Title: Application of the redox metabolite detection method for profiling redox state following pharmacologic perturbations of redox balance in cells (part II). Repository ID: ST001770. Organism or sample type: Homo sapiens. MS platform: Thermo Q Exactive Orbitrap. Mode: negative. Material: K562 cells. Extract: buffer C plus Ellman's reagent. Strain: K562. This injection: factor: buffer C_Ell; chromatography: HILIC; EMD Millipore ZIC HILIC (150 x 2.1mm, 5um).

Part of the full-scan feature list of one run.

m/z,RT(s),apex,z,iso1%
305.019,107,6.5e5,-,-
276.988,107,5.2e5,-,-
761.551,107,3.9e5,-,-
265.029,107,3.6e5,-,-
279.233,107,3.6e5,-,-
91.176,107,2.4e5,-,-
645.453,107,2.3e5,-,-
506.979,107,2.0e5,-,-
524.300,107,1.9e5,-,-
269.212,107,1.8e5,-,-
671.468,107,1.8e5,-,-
257.990,107,1.7e5,-,-
223.028,107,1.7e5,-,-
349.009,108,1.0e6,1,19
275.980,108,6.7e5,-,-
522.284,108,2.1e5,-,-
289.024,108,1.8e5,-,-
267.233,108,8.6e4,-,-
205.160,109,1.1e6,1,23
334.994,109,1.1e6,1,15
274.000,109,1.0e6,-,-
440.953,109,9.1e5,1,28
241.217,109,8.5e5,-,-
423.027,109,8.0e5,-,-
422.967,109,7.7e5,-,-
806.596,109,7.2e5,-,-
180.013,109,6.9e5,-,-
378.982,109,6.7e5,-,-
290.991,109,6.1e5,-,-
224.002,109,4.9e5,-,-
167.005,109,4.3e5,-,-
259.984,109,3.5e5,-,-
522.922,109,3.4e5,-,-
271.228,109,2.8e5,-,-
168.966,109,2.7e5,-,-
337.014,109,2.7e5,-,-
242.020,109,2.6e5,-,-
700.533,109,2.5e5,-,-
416.948,109,2.4e5,-,-
481.039,109,2.4e5,-,-
382.999,109,2.2e5,-,-
264.161,109,2.2e5,-,-
319.987,109,1.9e5,-,-
597.306,109,1.4e5,-,-
305.977,109,1.2e5,-,-
317.991,110,1.0e6,-,-
478.294,110,1.7e5,-,-
485.993,110,1.5e5,-,-
244.998,110,8.2e4,-,-
716.527,111,6.9e5,-,-
352.981,111,4.9e5,-,-
138.020,111,3.2e5,-,-
322.998,111,2.6e5,-,-
235.170,111,2.6e5,-,-
277.145,111,2.5e5,-,-
604.329,111,2.4e5,-,-
349.030,111,2.0e5,-,-
599.322,111,1.3e5,-,-
377.009,111,1.2e5,-,-
628.328,111,1.1e5,-,-
646.615,111,1.0e5,-,-
335.223,111,1.0e5,-,-
243.196,111,9.5e4,-,-
584.359,112,7.5e5,1,37
272.124,112,1.5e5,-,-
349.978,113,7.1e5,-,-
582.343,113,6.8e5,1,43
722.517,113,4.2e5,-,-
350.985,113,4.2e5,-,-
365.118,113,4.0e5,-,-
435.252,113,3.8e5,-,-
185.155,113,3.8e5,-,-
437.268,113,1.7e5,-,-
464.316,113,1.6e5,-,-
293.645,113,1.6e5,-,-
388.156,113,1.4e5,-,-
332.984,113,1.2e5,-,-
253.144,113,1.0e5,-,-
558.333,113,9.9e4,-,-
343.261,113,9.3e4,-,-
334.972,113,8.9e4,-,-
376.252,113,8.4e4,-,-
294.180,113,7.5e4,-,-
639.902,114,3.4e5,-,-
332.975,114,2.9e5,-,-
551.956,114,2.3e5,-,-
251.483,114,1.7e5,-,-
503.973,114,1.2e5,-,-
81.046,115,8.1e5,-,-
258.008,115,4.8e5,-,-
367.065,115,3.3e5,-,-
436.284,115,3.1e5,-,-
354.102,115,2.8e5,-,-
133.945,115,2.8e5,-,-
870.590,115,2.1e5,-,-
738.498,115,1.5e5,-,-
459.327,115,1.1e5,-,-
235.134,115,8.3e4,-,-
528.295,115,7.8e4,-,-
315.255,115,6.8e4,-,-
